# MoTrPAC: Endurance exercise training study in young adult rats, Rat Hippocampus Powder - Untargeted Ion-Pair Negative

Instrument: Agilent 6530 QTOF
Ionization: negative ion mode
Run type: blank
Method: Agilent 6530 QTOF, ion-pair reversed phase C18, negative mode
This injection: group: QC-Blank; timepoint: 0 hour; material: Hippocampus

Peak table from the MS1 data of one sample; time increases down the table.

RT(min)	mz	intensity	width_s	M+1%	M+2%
3.48	687.906	9.2e2	17	-	-
3.50	616.924	1.1e3	5	-	-
3.51	492.937	1.4e3	11	-	-
3.51	334.977	1.3e3	38	-	-
3.51	550.881	1.2e3	12	-	-
3.51	450.926	8.9e2	8	-	-
3.51	660.924	8.0e2	5	-	-
3.53	102.976	1.0e3	25	-	-
3.53	565.888	8.3e2	8	-	-
3.53	390.964	8.3e2	9	-	-
3.53	609.923	7.5e2	6	-	-
3.55	608.908	9.7e2	18	-	-
3.55	734.906	8.9e2	6	-	-
3.55	578.923	7.8e2	16	-	-
3.56	472.864	1.1e3	12	-	-
3.56	636.877	8.5e2	8	-	-
3.56	647.890	7.5e2	7	-	-
3.58	729.900	1.3e3	49	-	-
3.58	776.912	1.1e3	22	-	-
3.58	249.978	1.0e3	12	-	-
3.58	694.910	9.4e2	12	-	-
3.60	605.908	1.8e3	13	-	-
3.60	640.949	1.1e3	11	-	-
3.61	201.957	9.7e2	8	-	-
3.61	571.906	9.2e2	8	-	-
3.61	628.919	7.5e2	17	-	-
3.63	410.942	9.0e2	5	-	-
3.63	522.971	8.6e2	19	-	-
3.63	732.930	8.6e2	11	68	-
3.63	689.905	8.2e2	6	-	-
3.63	794.872	7.9e2	11	-	-
3.65	540.970	1.1e3	9	-	-
3.65	613.914	9.4e2	8	-	-
3.65	527.818	7.6e2	10	-	-
3.66	550.887	1.2e3	14	-	-
3.66	622.973	8.3e2	19	-	-
3.68	610.915	9.8e2	20	-	-
3.70	712.871	1.1e3	16	-	-
3.70	705.888	9.0e2	8	-	-
3.70	805.741	7.8e2	12	-	-
3.71	572.841	8.8e2	6	-	-
3.71	492.948	8.7e2	8	-	-
3.71	553.939	7.5e2	21	-	-
3.73	575.943	1.1e3	15	-	-
3.73	528.902	9.6e2	15	-	-
3.73	497.980	9.2e2	21	-	-
3.75	615.954	8.5e2	7	-	-
3.75	587.003	8.1e2	11	-	-
3.76	651.919	7.9e2	6	-	-
3.78	693.925	8.6e2	16	-	-
3.78	449.914	7.8e2	7	-	-
3.80	608.909	9.2e2	7	-	-
3.80	752.890	8.0e2	10	-	-
3.81	607.896	1.1e3	7	-	-
3.81	708.876	9.1e2	12	-	-
3.81	514.953	9.1e2	24	-	-
3.81	255.233	9.0e2	18	-	-
3.81	626.878	8.1e2	14	-	-
3.83	616.933	1.3e3	7	-	-
3.83	662.986	1.0e3	35	-	-
3.83	589.864	7.7e2	13	-	-
3.85	517.964	1.2e3	29	-	-
3.85	552.881	1.2e3	11	-	-
3.85	636.884	1.0e3	12	-	-
3.85	829.852	8.5e2	6	-	-
3.85	716.923	7.8e2	11	-	-
3.85	747.860	7.8e2	12	-	-
3.86	789.859	8.7e2	9	-	-
3.86	749.924	8.2e2	19	-	-
3.88	734.921	1.1e3	18	-	-
3.88	117.928	9.8e2	9	-	-
3.88	612.906	9.7e2	12	-	-
3.88	667.850	9.1e2	11	-	-
3.88	750.927	8.3e2	11	-	-
3.88	682.953	7.7e2	16	-	-
3.88	907.857	7.4e2	9	-	-
3.90	610.907	9.3e2	5	-	-
3.90	621.000	8.0e2	9	-	-
3.91	613.919	1.2e3	7	-	-
3.91	631.954	1.0e3	17	-	-
3.91	798.939	8.3e2	11	-	-
3.91	581.853	8.1e2	12	-	-
3.91	697.908	7.7e2	7	-	-
3.91	668.912	7.6e2	11	-	-
3.93	616.923	1.2e3	12	-	-
3.93	251.973	9.7e2	29	-	-
3.93	669.938	9.7e2	6	-	-
3.93	792.866	8.6e2	12	-	-
3.95	267.935	1.7e3	40	-	-
3.95	534.921	1.4e3	48	-	-
3.95	532.926	1.2e3	10	-	-
3.95	472.966	1.1e3	23	-	-
3.95	536.920	1.0e3	11	-	-
3.95	565.893	1.0e3	10	-	-
3.95	675.947	9.6e2	14	-	-
3.95	791.876	7.9e2	10	-	-
3.95	605.801	7.5e2	8	-	-
3.95	575.950	7.4e2	8	-	-
3.96	692.911	1.2e3	15	-	-
3.96	507.927	1.2e3	11	-	-
3.96	556.871	1.1e3	16	-	-
3.96	710.878	1.0e3	32	-	-
3.96	774.918	9.4e2	31	-	-
3.96	600.955	9.3e2	34	-	-
3.96	700.928	9.2e2	16	-	-
3.96	572.843	9.1e2	5	-	-
3.96	550.952	8.6e2	25	-	-
3.96	568.922	8.1e2	13	-	-
3.96	769.814	7.8e2	7	-	-
3.96	829.859	7.8e2	7	-	-
3.96	814.928	7.4e2	14	-	-
3.98	635.942	1.3e3	18	-	-
3.98	603.810	9.7e2	9	-	-
3.98	522.970	8.0e2	8	-	-
4.00	134.895	1.8e3	24	-	-
4.00	665.862	1.2e3	18	-	-
4.00	640.959	9.7e2	34	-	-
4.00	684.822	9.0e2	12	-	-
4.00	590.941	8.5e2	8	-	-
4.00	603.903	8.0e2	10	-	-
4.01	59.014	1.2e3	13	-	-
4.01	776.913	9.3e2	21	-	-
4.01	824.855	9.1e2	10	-	-
4.01	731.894	8.9e2	11	-	-
4.01	789.882	8.8e2	11	-	-
4.01	735.918	8.0e2	6	-	-
4.03	698.939	9.7e2	29	-	-
4.03	622.903	9.3e2	6	-	-
4.03	621.000	9.3e2	13	-	-
4.03	756.944	7.7e2	33	-	-
4.05	694.916	1.2e3	28	-	-
4.05	811.897	1.2e3	7	-	-
4.05	448.922	1.1e3	7	-	-
4.05	704.909	1.0e3	13	-	-
4.05	750.816	8.8e2	8	-	-
4.06	625.875	1.4e3	39	-	-
4.06	707.873	1.1e3	16	-	-
4.06	655.967	1.0e3	28	-	-
4.06	823.860	9.0e2	11	-	-
4.08	690.914	1.5e3	22	-	-
4.08	623.877	1.4e3	21	-	-
4.08	634.880	1.1e3	15	-	-
4.08	390.857	1.0e3	24	-	-
4.08	578.932	8.8e2	11	-	-
4.08	663.861	8.7e2	36	-	-
4.10	562.988	1.5e3	55	-	-
4.10	616.931	1.2e3	6	-	-
4.10	632.883	1.0e3	11	-	-
4.10	553.942	9.9e2	16	-	-
4.10	425.922	8.6e2	9	-	-
4.10	829.871	8.6e2	9	-	-
4.10	536.913	7.9e2	9	-	-
4.11	530.926	1.2e3	27	-	-
4.11	432.949	1.2e3	8	-	-
4.11	680.957	1.2e3	12	-	-
4.11	742.865	1.1e3	11	-	-
4.11	513.950	7.8e2	7	-	-
4.13	316.978	1.5e3	35	-	-
4.13	340.994	1.3e3	21	-	-
4.13	450.922	1.2e3	32	-	-
4.13	749.929	1.2e3	11	-	-
4.13	615.954	8.6e2	10	-	-
4.15	583.853	1.6e3	55	-	-
4.15	491.964	1.3e3	35	-	-
4.15	673.941	8.7e2	9	-	-
4.16	628.870	1.3e3	35	-	-
4.16	368.922	1.2e3	35	-	-
4.16	705.883	1.2e3	16	-	-
4.16	749.859	1.1e3	17	-	-
4.16	692.909	1.1e3	8	-	-
4.16	575.942	1.0e3	17	-	-
4.16	527.919	9.8e2	24	-	-
4.16	710.883	8.2e2	6	-	-
4.16	900.846	7.6e2	9	-	-
4.18	449.976	1.0e3	11	-	-
4.20	593.952	1.6e3	77	-	-
4.20	525.900	1.5e3	62	-	-
4.20	674.942	1.5e3	36	-	-
4.20	626.873	1.1e3	39	-	-
4.20	618.918	1.1e3	6	-	-
4.20	549.949	1.1e3	9	-	-
4.20	462.928	8.4e2	9	-	-
4.20	702.840	7.8e2	9	-	-
4.21	558.965	1.7e3	73	-	-
4.21	532.921	1.6e3	50	-	-
4.21	732.927	1.5e3	8	-	-
4.21	675.952	1.3e3	36	-	-
4.21	787.885	1.2e3	21	-	-
4.21	471.938	1.0e3	16	-	-
4.21	878.800	9.7e2	8	-	-
4.21	489.903	9.0e2	11	-	-
4.21	370.920	9.0e2	21	-	-
4.23	607.904	1.7e3	94	-	-
4.23	610.911	1.6e3	44	-	-
4.23	483.890	9.8e2	27	-	-
4.23	731.894	8.7e2	8	-	-
4.23	606.908	8.5e2	10	-	-
4.23	845.820	7.9e2	6	-	-
4.23	660.867	7.7e2	6	-	-
4.23	522.972	7.7e2	8	-	-
4.25	492.942	1.5e3	55	-	-
4.25	616.919	1.3e3	6	-	-
4.25	580.926	1.2e3	13	-	-
4.25	653.912	1.0e3	20	-	-
4.25	694.899	9.4e2	8	-	-
4.25	750.861	8.6e2	8	-	-
4.25	568.933	8.0e2	11	-	-
4.26	492.949	1.7e3	11	-	-
4.26	538.998	1.5e3	58	-	-
4.26	613.920	1.3e3	55	-	-
4.26	762.899	1.1e3	13	-	-
4.26	706.884	9.7e2	13	-	-
4.26	513.944	9.2e2	19	-	-
4.26	156.944	8.7e2	12	-	-
4.26	624.878	8.2e2	12	-	-
4.28	531.920	1.7e3	67	-	-
4.28	507.927	1.2e3	43	-	-
4.28	530.919	1.2e3	8	-	-
4.28	690.909	1.2e3	31	-	-
4.30	729.897	1.3e3	21	-	-
4.30	612.908	1.1e3	6	-	-
4.30	132.924	1.1e3	11	-	-
4.30	117.928	1.1e3	10	-	-
4.30	613.983	1.0e3	6	-	-
4.30	581.859	9.7e2	6	-	-
4.31	283.264	1.7e3	32	-	-
4.31	482.981	1.5e3	62	-	-
4.31	491.964	1.4e3	21	-	-
4.31	689.899	1.2e3	23	-	-
4.31	736.920	1.2e3	11	-	-
4.31	680.962	1.2e3	14	-	-
4.31	786.909	1.1e3	13	-	-
4.31	688.912	1.1e3	32	-	-
4.31	711.877	1.1e3	9	-	-
4.31	638.874	1.0e3	22	-	-
4.31	704.911	9.6e2	11	-	-
4.31	601.825	9.3e2	20	-	-
4.31	680.816	9.2e2	7	-	-
4.31	823.844	8.1e2	9	-	-
4.33	566.909	1.2e3	25	-	-
4.33	609.906	1.1e3	16	-	-
4.33	571.910	1.1e3	11	-	-
4.33	629.881	1.1e3	8	-	-
4.33	340.994	9.5e2	8	-	-
4.33	507.864	9.5e2	14	-	-
4.33	676.936	9.5e2	13	-	-
4.35	693.925	1.6e3	47	-	-
4.35	747.850	1.4e3	9	-	-
4.35	449.915	1.4e3	47	-	-
4.35	554.873	1.3e3	48	-	-
4.35	505.870	1.3e3	40	-	-
4.35	445.922	1.2e3	9	-	-
4.35	471.936	1.2e3	29	-	-
4.35	705.889	1.1e3	7	-	-
4.35	545.014	1.1e3	36	-	-
4.35	400.978	1.0e3	19	-	-
4.35	683.892	9.7e2	12	-	-
4.35	791.893	9.3e2	9	-	-
4.35	763.895	8.7e2	11	-	-
4.35	760.823	7.8e2	5	-	-
4.36	747.862	1.6e3	31	-	-
4.36	523.907	1.6e3	57	-	-
4.36	650.928	1.4e3	48	-	-
4.36	586.934	1.3e3	42	-	-
4.36	612.918	1.2e3	21	-	-
4.36	394.961	1.2e3	90	-	-
4.36	554.878	9.8e2	7	-	-
4.36	667.856	9.6e2	9	-	-
4.36	631.872	9.4e2	12	-	-
4.36	713.880	9.2e2	5	-	-
4.36	739.849	8.6e2	21	-	-
4.36	829.874	8.5e2	21	-	-
4.38	638.973	1.7e3	76	-	-
4.38	476.963	1.6e3	59	-	-
4.38	708.882	1.0e3	13	-	-
4.38	696.916	9.5e2	11	-	-
4.38	756.949	7.6e2	9	-	-
4.38	445.814	7.5e2	6	-	-
4.40	463.013	1.9e3	27	-	-
4.40	574.954	1.8e3	12	-	-
4.40	669.936	1.3e3	77	-	-
4.40	573.960	1.2e3	8	-	-
4.40	683.826	1.2e3	9	-	-
4.40	590.866	1.1e3	37	-	-
4.40	656.843	1.0e3	20	-	-
4.40	599.828	8.1e2	5	-	-
4.41	623.882	1.8e3	69	-	-
4.41	505.935	1.1e3	33	-	-
4.43	587.937	1.9e3	54	-	-
4.43	249.979	1.5e3	28	-	-
4.43	665.862	1.5e3	26	-	-
4.43	692.918	1.4e3	40	-	-
4.43	533.950	1.3e3	9	-	-
4.43	628.869	1.1e3	11	-	-
4.43	771.909	1.1e3	24	-	-
4.43	720.888	9.0e2	9	-	-
4.45	658.942	1.4e3	71	-	-
4.45	480.881	1.4e3	73	-	-
4.45	390.858	1.3e3	11	-	-
4.45	707.878	1.3e3	52	-	-
4.45	751.933	1.2e3	14	-	-
4.45	714.956	1.2e3	38	-	-
4.45	552.882	1.1e3	28	-	-
4.45	472.860	9.0e2	9	-	-
4.45	628.922	8.0e2	16	-	-
4.46	410.937	1.6e3	36	-	-
4.46	232.975	1.5e3	61	-	-
4.46	678.821	1.3e3	15	-	-
4.46	568.922	1.2e3	9	-	-
4.46	497.981	1.1e3	53	-	-
4.46	887.884	9.9e2	10	-	-
4.46	550.956	9.5e2	10	-	-
4.46	366.923	8.8e2	8	-	-
4.46	640.961	8.0e2	5	-	-
4.48	534.927	1.5e3	16	-	-
4.48	514.952	1.2e3	32	-	-
4.48	605.796	1.1e3	14	-	-
4.48	648.917	1.0e3	18	-	-
4.48	785.798	8.0e2	7	-	-
4.50	744.923	1.4e3	66	-	-
4.50	660.853	1.3e3	17	-	-
4.50	431.944	1.2e3	29	-	-
4.50	667.926	1.1e3	8	-	-
4.50	702.916	8.9e2	15	-	-
4.50	570.834	8.6e2	10	-	-
4.50	831.878	8.0e2	8	-	-
4.50	798.883	7.7e2	11	-	-
4.50	580.915	7.7e2	11	-	-
4.51	573.967	1.9e3	114	-	-
4.51	531.979	1.7e3	75	-	-
4.51	769.911	1.4e3	43	-	-
4.51	199.851	1.4e3	48	-	-
4.51	554.970	1.2e3	16	-	-
4.51	627.875	1.1e3	12	-	-
4.51	750.930	1.1e3	13	-	-
4.51	603.911	1.0e3	14	-	-
4.51	680.893	9.2e2	10	-	-
4.51	189.956	9.1e2	8	-	-
4.51	805.883	8.7e2	6	-	-
4.51	363.920	8.3e2	8	-	-
4.51	548.881	8.2e2	10	-	-
4.51	797.778	8.1e2	7	-	-
4.53	550.884	1.0e3	19	-	-
4.53	591.940	8.8e2	12	-	-
4.53	676.945	7.9e2	8	-	-
4.53	373.990	7.8e2	8	-	-
4.53	905.857	7.6e2	15	-	-
4.55	632.955	1.7e3	71	-	-
4.55	236.971	1.7e3	70	-	-
4.55	608.904	1.3e3	16	-	-
4.55	390.964	1.3e3	87	-	-
4.55	789.878	1.3e3	11	-	-
4.55	668.935	1.2e3	40	-	-
4.55	613.983	1.1e3	18	-	-
4.55	565.894	1.1e3	18	-	-
4.55	745.858	9.1e2	17	-	-
4.56	663.855	1.2e3	26	-	-
4.56	743.846	9.2e2	10	-	-
4.56	600.960	8.6e2	14	-	-
4.56	660.933	8.6e2	17	-	-
4.56	408.939	8.6e2	8	-	-
4.58	711.928	1.4e3	17	-	-
4.58	674.943	1.2e3	38	-	-
4.58	823.842	1.0e3	14	-	-
4.58	982.018	1.0e3	14	-	-
4.58	368.920	1.0e3	18	-	-
4.58	608.915	9.0e2	10	-	-
4.58	767.903	8.4e2	7	-	-
4.58	809.909	8.2e2	23	-	-
4.58	549.951	8.1e2	10	-	-
4.58	773.921	8.1e2	7	-	-
4.60	767.827	1.1e3	12	-	-
4.60	731.894	1.1e3	15	-	-
4.60	556.861	1.1e3	11	-	-
4.60	807.907	1.0e3	10	-	-
4.60	622.905	8.7e2	13	-	-
4.61	734.926	1.3e3	22	-	-
4.61	562.884	1.2e3	72	-	-
4.61	629.928	1.2e3	6	-	-
4.61	629.875	1.0e3	15	-	-
4.61	724.900	8.5e2	10	-	-
4.61	512.947	8.5e2	11	-	-
4.61	775.925	7.4e2	5	-	-
4.63	689.902	1.4e3	34	-	-
4.63	368.926	9.7e2	12	-	-
4.63	762.830	8.2e2	10	-	-
4.63	838.884	7.8e2	10	-	-
4.63	926.812	7.6e2	9	-	-
4.65	518.952	1.6e3	34	-	-
4.65	749.928	1.1e3	42	-	-
4.65	536.910	9.3e2	9	-	-
4.65	656.832	9.1e2	9	-	-
4.65	653.910	8.9e2	11	-	-
4.65	445.918	7.9e2	6	-	-
4.66	484.905	1.4e3	90	-	-
4.66	751.933	1.3e3	8	-	-
4.66	647.890	1.1e3	16	-	-
4.66	685.822	1.0e3	14	-	-
4.66	708.879	9.3e2	7	-	-
4.66	472.967	8.9e2	6	-	-
